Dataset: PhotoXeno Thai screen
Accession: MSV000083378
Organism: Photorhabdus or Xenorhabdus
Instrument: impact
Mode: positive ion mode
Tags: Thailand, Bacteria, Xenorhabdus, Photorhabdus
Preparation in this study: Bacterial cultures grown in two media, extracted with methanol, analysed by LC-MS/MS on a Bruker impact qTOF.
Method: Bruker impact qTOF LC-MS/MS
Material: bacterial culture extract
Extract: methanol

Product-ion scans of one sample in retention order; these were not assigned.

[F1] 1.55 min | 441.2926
strong, >30%:
175.034 213.124 441.297
medium, 10-30%:
160.035 249.062 287.043 305.055 309.085 370.171
weak, <10%:
158.963 200.140 226.952 305.083 327.037

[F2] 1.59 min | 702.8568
strong, >30%:
175.034 249.061
medium, 10-30%:
264.133 370.170 441.297 479.124 553.152
weak, <10%:
116.070 188.073 250.066 250.116 273.118 327.077 395.067

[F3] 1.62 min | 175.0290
strong, >30%:
101.003 118.063 130.064
medium, 10-30%:
103.053 128.049 131.068 140.049 157.078
weak, <10%:
97.064 114.041 116.055 121.076 142.060 150.090

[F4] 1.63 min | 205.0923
strong, >30%:
115.053 118.064 143.072 146.059
medium, 10-30%:
117.057 130.064 132.080 142.064 144.080
weak, <10%:
119.067 147.063 159.092 170.061 188.071

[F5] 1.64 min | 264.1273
strong, >30%:
98.059 107.048 136.075
medium, 10-30%:
103.020 108.051 113.071 116.069 119.049 130.085 154.073 155.080
weak, <10%:
96.043 147.043 202.090

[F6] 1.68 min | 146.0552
strong, >30%:
115.053 117.056 118.064
medium, 10-30%:
103.053 116.060 128.049 143.073 144.080
weak, <10%:
120.079 127.053 133.026 141.057 142.063 142.157

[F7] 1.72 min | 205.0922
strong, >30%:
115.053 118.064 143.072 146.059
medium, 10-30%:
117.057 130.064 132.080 142.065 144.079 159.092 170.060 188.071
weak, <10%:
119.067 147.063

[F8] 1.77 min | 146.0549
strong, >30%:
103.052 104.048 115.052 117.056 118.062 128.050
medium, 10-30%:
100.018 107.058 114.047 119.063 128.070 131.047 137.107 141.057

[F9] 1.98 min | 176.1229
strong, >30%:
102.053
medium, 10-30%:
128.049 130.123
weak, <10%:
95.047 101.002 103.056 105.032 109.075 117.066 122.082 130.063 133.073 146.060 164.092

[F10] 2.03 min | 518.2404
strong, >30%:
261.123 286.103
medium, 10-30%:
105.065 116.069 136.075 203.066 215.139 262.126 304.114 357.177 375.188 385.171 403.182
weak, <10%:
281.112

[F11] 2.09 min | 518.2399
strong, >30%:
261.123
medium, 10-30%:
116.069 136.075 262.126 286.103 304.114 385.171 403.184
weak, <10%:
105.065 107.048 203.067 215.139 357.177 375.187

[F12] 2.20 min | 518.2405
strong, >30%:
261.123
medium, 10-30%:
136.075 262.127 286.103
weak, <10%:
105.065 107.048 116.070 155.081 215.139 259.115 304.114 375.189 385.172 403.183

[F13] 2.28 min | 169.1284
strong, >30%:
111.984 121.075 122.082
medium, 10-30%:
98.060 103.051 106.065 108.067 112.989 115.055 120.055 120.079 124.110 128.051
weak, <10%:
143.058

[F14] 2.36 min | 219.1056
strong, >30%:
110.059 130.064 144.079
medium, 10-30%:
96.069 98.023 103.053 114.093 115.054 119.059 120.079 134.095 134.955 143.071 191.090

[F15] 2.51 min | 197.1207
strong, >30%:
98.059 100.074 124.111 154.073 169.134
medium, 10-30%:
141.138 153.065
weak, <10%:
112.026 125.114 126.078 127.086 137.070 152.106 155.077

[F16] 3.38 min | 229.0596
strong, >30%:
108.043 125.070 158.028 212.038
medium, 10-30%:
143.072 158.097 168.080 181.098 213.040
weak, <10%:
104.998 112.021 154.065 186.058 214.034

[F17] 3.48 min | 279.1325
strong, >30%:
120.080
medium, 10-30%:
103.052 191.084 192.093 220.089
weak, <10%:
103.020 110.070 116.070 121.083 130.086 134.069 186.092 188.070 203.085

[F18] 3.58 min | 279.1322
strong, >30%:
103.020 120.080 220.089
medium, 10-30%:
103.053 110.070 130.086 144.101 191.085 192.094
weak, <10%:
100.020 116.071 134.071 146.060 188.071

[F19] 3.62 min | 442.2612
strong, >30%:
213.123
medium, 10-30%:
116.069 200.140 214.126 228.134
weak, <10%:
141.102 155.117 169.134 183.112 197.129 201.124 211.106 227.103 326.171

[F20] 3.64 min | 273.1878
strong, >30%:
120.080
medium, 10-30%:
100.074 103.053 116.069 146.059 158.093 175.119 188.070
weak, <10%:
110.070 112.086 114.101 130.094 186.091 231.113

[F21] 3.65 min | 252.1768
strong, >30%:
193.133
medium, 10-30%:
121.076 150.079 151.086 194.137
weak, <10%:
95.059 122.083 123.054 123.091 149.071 152.089 177.102 207.160 252.181

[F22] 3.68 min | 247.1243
strong, >30%:
102.054
medium, 10-30%:
120.065 193.134
weak, <10%:
98.059 103.058 130.086 149.070 150.078 151.085 187.108

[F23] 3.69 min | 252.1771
strong, >30%:
151.086 193.134
medium, 10-30%:
121.076 122.083 149.070 150.079 194.136
weak, <10%:
95.060 102.053 123.054 123.090 152.089 165.138 177.102

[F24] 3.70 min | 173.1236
strong, >30%:
104.048 117.055 118.065 128.048 129.057 132.044
medium, 10-30%:
102.039 103.052 130.064 143.074 144.080 149.076 159.091 161.107

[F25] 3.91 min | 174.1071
strong, >30%:
115.055 117.057 118.063 128.049 128.107 130.064 132.044 132.101 170.079
medium, 10-30%:
103.053 104.046 129.044 129.108 144.079

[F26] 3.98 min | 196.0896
strong, >30%:
98.059 105.068 123.090 124.110 150.089 154.074 155.071 164.106 181.076 182.084
medium, 10-30%:
120.080 128.046 135.043 169.134

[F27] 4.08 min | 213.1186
strong, >30%:
98.059 114.090 138.127 154.073 211.144
medium, 10-30%:
153.065 155.078 155.154 183.149
weak, <10%:
112.026 120.080 127.086 137.070 139.131

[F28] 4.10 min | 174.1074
strong, >30%:
132.101
medium, 10-30%:
117.056 118.064 128.049 128.108 129.045 132.043
weak, <10%:
95.072 101.002 104.049 115.052 130.066 132.080 155.063

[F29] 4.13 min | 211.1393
strong, >30%:
98.059 114.090 138.127 154.073 183.149
medium, 10-30%:
153.065 155.077 155.154
weak, <10%:
112.026 126.078 127.085 137.070 184.152 194.117

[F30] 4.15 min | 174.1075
strong, >30%:
132.101
medium, 10-30%:
104.049 128.050 128.106 132.045
weak, <10%:
100.075 103.051 117.057 118.064 121.077 128.062 129.069 144.045 155.059

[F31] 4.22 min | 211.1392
strong, >30%:
98.059 114.090 138.127 154.073 183.149
medium, 10-30%:
153.065 155.078 155.154
weak, <10%:
110.059 112.026 126.079 127.086 137.070 139.131

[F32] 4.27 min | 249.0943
strong, >30%:
110.069 120.078 123.044 136.076 144.081
medium, 10-30%:
98.058 115.053 119.047 121.078 124.051 130.064 137.107 143.061 165.056

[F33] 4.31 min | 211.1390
strong, >30%:
98.059 114.090 138.127 154.073
medium, 10-30%:
166.123 183.149
weak, <10%:
96.079 110.059 115.093 127.086 139.130 153.066 155.154 194.118

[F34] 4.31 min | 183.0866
strong, >30%:
115.053
medium, 10-30%:
116.056 142.065 168.069
weak, <10%:
128.062 129.069 140.049 141.056 154.065 156.080 167.062 169.072 181.076

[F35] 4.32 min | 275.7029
strong, >30%:
114.090 142.086
medium, 10-30%:
112.086 213.160 225.171
weak, <10%:
95.059 100.074 115.094 143.089 185.165 196.134 214.163

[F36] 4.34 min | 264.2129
strong, >30%:
114.090 142.086
medium, 10-30%:
150.129 185.164 202.191 213.160
weak, <10%:
100.075 115.094 136.075 143.089 182.118 196.133 214.163 262.098

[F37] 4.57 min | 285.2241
strong, >30%:
114.090 142.086 244.213
medium, 10-30%:
185.165 213.160 227.186
weak, <10%:
100.075 115.093 131.128 141.113 143.089 156.113 214.163 245.216

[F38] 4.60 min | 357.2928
strong, >30%:
116.070 120.080 213.124 217.133
medium, 10-30%:
121.083 218.137 245.128 263.139
weak, <10%:
114.091 117.073 142.085 162.078 186.078 214.127

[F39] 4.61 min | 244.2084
strong, >30%:
120.080 154.073
medium, 10-30%:
98.059 103.053 153.065 172.112
weak, <10%:
105.068 112.026 121.083 125.070 126.078 137.070 155.077 217.133

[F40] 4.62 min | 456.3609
strong, >30%:
114.090 142.086 244.213 285.229 456.366
medium, 10-30%:
116.070 185.164 188.071 213.160 245.128 285.730 326.244 357.297
weak, <10%:
213.124

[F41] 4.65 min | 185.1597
strong, >30%:
115.053 118.064 143.072
medium, 10-30%:
117.057 119.068 142.064 144.079 146.059
weak, <10%:
116.058 128.048 141.057 147.063 170.060 183.092

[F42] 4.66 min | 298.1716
strong, >30%:
151.086 153.102 187.108
medium, 10-30%:
139.086 171.112 298.176
weak, <10%:
110.059 130.085 140.093 141.102 143.117 154.105 169.098 188.111

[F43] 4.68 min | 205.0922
strong, >30%:
118.064 146.060
medium, 10-30%:
115.053 117.057 120.080 130.064 132.079 142.064 143.072 144.079
weak, <10%:
119.068 147.063 159.092 170.060

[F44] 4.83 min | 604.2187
strong, >30%:
197.128 213.123 296.197
medium, 10-30%:
116.069 169.134 217.133 245.128 360.192 395.265
weak, <10%:
214.127 297.201 312.191 367.270 396.268

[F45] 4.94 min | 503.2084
strong, >30%:
184.075 229.097
medium, 10-30%:
183.092 230.101
weak, <10%:
116.069 130.064 185.080 188.071 199.107 213.123 257.092 283.143 390.182 503.212

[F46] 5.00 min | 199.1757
strong, >30%:
98.059 124.110 129.070 154.070 182.083 197.108
medium, 10-30%:
103.053 115.053 117.054 128.060 155.062 155.074 158.086 197.129

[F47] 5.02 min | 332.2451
strong, >30%:
112.086 114.090 142.086 213.160 326.244
medium, 10-30%:
185.165 196.133 220.168 225.171
weak, <10%:
95.059 143.089 227.176 255.170 327.247

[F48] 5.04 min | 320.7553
strong, >30%:
114.090 142.085 150.129 185.165 196.133 202.191 213.160 220.167
medium, 10-30%:
203.194 276.710
weak, <10%:
115.093 164.128 227.176 277.211

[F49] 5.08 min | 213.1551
strong, >30%:
98.059 140.143
medium, 10-30%:
100.074 113.034 114.091 141.145 142.051 157.060 168.138 171.056
weak, <10%:
108.066 132.043 144.043 199.123

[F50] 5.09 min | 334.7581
strong, >30%:
112.086 114.090 142.086 213.160 326.244
medium, 10-30%:
185.165 196.133 220.168 225.171
weak, <10%:
95.059 143.089 227.176 255.170 327.247

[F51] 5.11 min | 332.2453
strong, >30%:
112.086 114.090 142.086 213.160 326.244
medium, 10-30%:
185.165 196.133 220.168 225.171
weak, <10%:
95.059 143.089 227.177 244.213 327.247

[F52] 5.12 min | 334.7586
strong, >30%:
114.090 142.086 213.160 326.244
medium, 10-30%:
112.086 185.165 196.133 225.171 244.213
weak, <10%:
143.089 220.168 227.177 255.170 327.247

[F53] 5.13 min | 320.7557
strong, >30%:
114.090 142.085 150.129 185.165 196.133 202.192 213.160 220.168
medium, 10-30%:
116.070 276.710 277.210
weak, <10%:
203.194 214.162 227.177

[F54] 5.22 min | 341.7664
strong, >30%:
114.090 142.086
medium, 10-30%:
185.165 213.160 244.213 326.244
weak, <10%:
115.094 141.113 143.089 227.183 255.171 327.247 340.260 341.770

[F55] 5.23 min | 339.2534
strong, >30%:
114.090 142.085 213.160 244.213
medium, 10-30%:
185.165 326.244
weak, <10%:
115.094 141.113 143.089 196.133 227.183 245.216 255.170 327.247

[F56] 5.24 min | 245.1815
strong, >30%:
145.075 170.072 172.086 198.066 243.088
medium, 10-30%:
103.053 116.048 118.064 120.080 130.065 173.089 199.070 200.082 216.077

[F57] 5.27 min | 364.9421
strong, >30%:
364.946
medium, 10-30%:
129.101 358.943 359.276
weak, <10%:
95.084 109.100 257.197 294.892 295.226 296.257 353.267 355.275 360.946 361.280

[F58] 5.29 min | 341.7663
strong, >30%:
114.090 142.086 213.160 244.213 326.244
medium, 10-30%:
185.165 341.771
weak, <10%:
115.094 141.113 143.089 227.183 255.170 327.247 340.260

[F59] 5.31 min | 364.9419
strong, >30%:
364.946
medium, 10-30%:
129.101 358.942 359.276
weak, <10%:
95.084 116.069 257.198 278.248 294.892 295.226 296.258 353.267 360.945 361.281

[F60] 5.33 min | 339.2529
strong, >30%:
114.090 142.086 213.160 244.213 326.244
medium, 10-30%:
185.165
weak, <10%:
100.111 112.086 115.094 141.113 143.089 227.182 255.170 327.247

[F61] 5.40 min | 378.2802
strong, >30%:
112.086 114.090 129.102 142.086 185.165 199.162 213.159 225.171 269.702 312.228 326.244 341.771 357.296
medium, 10-30%:
196.133

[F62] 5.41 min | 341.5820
strong, >30%:
114.090 142.085 185.164 213.160 244.213 326.244
medium, 10-30%:
100.111 141.113 227.179 327.246
weak, <10%:
143.089 156.102 171.149 255.170

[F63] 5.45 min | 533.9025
strong, >30%:
116.070 213.123 279.145 348.779 420.227 533.907
medium, 10-30%:
129.102 136.075 148.060 261.161 308.195 349.278 372.277 392.230

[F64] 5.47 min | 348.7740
strong, >30%:
100.111 114.090 128.106 142.086 156.101 244.213 340.259
medium, 10-30%:
141.113 185.165 199.180 213.160 227.177 326.243 348.778

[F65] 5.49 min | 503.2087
strong, >30%:
184.076 229.097
medium, 10-30%:
183.092 230.100
weak, <10%:
130.064 148.060 159.091 185.079 188.070 199.108 257.092 283.144 328.165 503.213

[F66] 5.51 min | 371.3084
strong, >30%:
129.101
medium, 10-30%:
95.084 109.100 257.197
weak, <10%:
101.106 111.090 112.074 114.091 123.116 130.104 195.150 205.133 222.160 240.171

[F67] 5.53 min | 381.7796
strong, >30%:
114.091 142.086 213.160 312.228 326.243 360.946
medium, 10-30%:
112.086 129.102 171.149 185.164 196.133 269.702 340.259 378.284

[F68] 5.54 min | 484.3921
strong, >30%:
195.124 196.109 463.302
medium, 10-30%:
116.069 128.105 129.102 196.126 263.185 308.208 464.304 481.314
weak, <10%:
213.133 257.198 482.315

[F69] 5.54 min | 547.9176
strong, >30%:
547.923
weak, <10%:
116.070 129.101 160.043 213.123 257.197 266.085 283.112 298.274 385.293 538.917 539.418 540.914 541.416

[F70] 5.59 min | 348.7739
strong, >30%:
100.111 114.090 142.086 213.160
medium, 10-30%:
128.106 129.102 156.101 185.165 227.177 244.213 258.229 326.244 340.259 348.779

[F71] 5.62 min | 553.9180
strong, >30%:
266.085 283.111 551.289 552.292 553.924
medium, 10-30%:
148.075 150.091 160.043 269.185 396.195 546.915 547.417
weak, <10%:
116.070 284.114

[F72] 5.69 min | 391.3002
strong, >30%:
112.086 114.090 142.086 213.160 326.244
medium, 10-30%:
185.165 196.133 220.168 225.171 255.171 276.710 327.247 333.252 340.260

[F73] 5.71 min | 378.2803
strong, >30%:
142.086 196.133 202.191 220.168 276.710 326.244 333.252
medium, 10-30%:
114.090 150.129 185.165 213.159 277.211 327.247 333.754

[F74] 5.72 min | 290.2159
strong, >30%:
128.106 132.101
medium, 10-30%:
129.104 156.101
weak, <10%:
133.104 144.100 147.111 157.106 178.086 257.198 281.206

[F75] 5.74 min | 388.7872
strong, >30%:
112.086 114.090 142.086 220.168 276.710 326.243
medium, 10-30%:
185.165 196.133 213.160 225.171 227.175 255.170 333.252 340.259

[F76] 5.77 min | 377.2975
strong, >30%:
142.086 202.191 220.168 276.710 326.244 333.251
medium, 10-30%:
114.090 150.129 185.165 196.133 213.160 277.211 327.247 333.754

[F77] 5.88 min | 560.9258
strong, >30%:
128.106 132.101 156.101 553.924 554.425 554.930 555.432 560.932
medium, 10-30%:
287.197
weak, <10%:
129.102 257.197 288.200 385.292 555.934

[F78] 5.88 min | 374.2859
strong, >30%:
129.101 370.290 370.959 374.290
medium, 10-30%:
257.197 364.286 364.954 368.286
weak, <10%:
130.105 294.892 295.227 365.287 368.952 371.293

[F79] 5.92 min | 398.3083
strong, >30%:
114.090 142.086 213.160 326.244
medium, 10-30%:
185.165 244.213 255.170 327.247 340.260 357.297 398.312
weak, <10%:
143.089 227.176 292.237

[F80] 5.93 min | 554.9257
strong, >30%:
554.931
weak, <10%:
129.101 148.075 160.043 257.198 266.085 283.112 312.290 385.292 396.196 545.924 547.923 551.289 552.293

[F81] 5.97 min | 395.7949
strong, >30%:
114.090 142.086 185.165 213.160 326.244
medium, 10-30%:
244.213 255.170 292.237 327.247 340.260 357.297
weak, <10%:
143.089 196.133 227.176

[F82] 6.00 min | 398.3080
strong, >30%:
114.090 142.086 185.165 213.160 326.244
medium, 10-30%:
227.176 244.213 255.170 292.236 327.247 340.260 357.297 398.313
weak, <10%:
112.086

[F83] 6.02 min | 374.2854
strong, >30%:
374.290
medium, 10-30%:
129.101 368.286
weak, <10%:
95.084 97.099 257.197 294.892 295.227 324.290 354.270 360.275 368.951 370.289 370.959

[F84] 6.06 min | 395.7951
strong, >30%:
114.090 142.086 326.244 340.260
medium, 10-30%:
112.086 129.101 185.165 213.160 220.168 227.175 239.187 276.710 369.953 378.285

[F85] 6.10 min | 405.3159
strong, >30%:
100.111 114.090 142.085 156.101 185.165 213.160 326.244 340.259
medium, 10-30%:
128.106 227.176 244.213 255.170 299.245 405.321

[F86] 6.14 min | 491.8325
strong, >30%:
116.070 159.092 214.098 345.171 346.174 373.166 374.169 491.837
medium, 10-30%:
130.064 185.128 215.100 285.124 328.144 356.140

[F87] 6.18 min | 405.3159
strong, >30%:
100.111 114.090 142.086 156.102 185.165 213.160 326.244 340.260
medium, 10-30%:
128.106 227.176 244.213 299.244 357.297 405.320

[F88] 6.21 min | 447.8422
strong, >30%:
142.086 173.129 213.160 245.186 326.244
medium, 10-30%:
114.090 185.165 201.123 327.247 333.251 340.260 439.328
weak, <10%:
276.709 314.208

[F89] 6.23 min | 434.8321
strong, >30%:
114.090 128.106 129.102 142.085 213.160 269.186 276.710 279.170 326.244 333.253
medium, 10-30%:
156.101 166.087 220.168 434.833

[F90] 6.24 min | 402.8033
strong, >30%:
114.090 142.086 326.244 340.259
medium, 10-30%:
100.111 129.102 156.101 185.165 199.180 213.160 227.175 255.170 378.962 379.296

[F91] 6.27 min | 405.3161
strong, >30%:
114.090 142.086 213.160 326.244
medium, 10-30%:
185.165 227.176 255.171 299.244 327.247 340.259 371.313 405.321
weak, <10%:
258.229 269.186
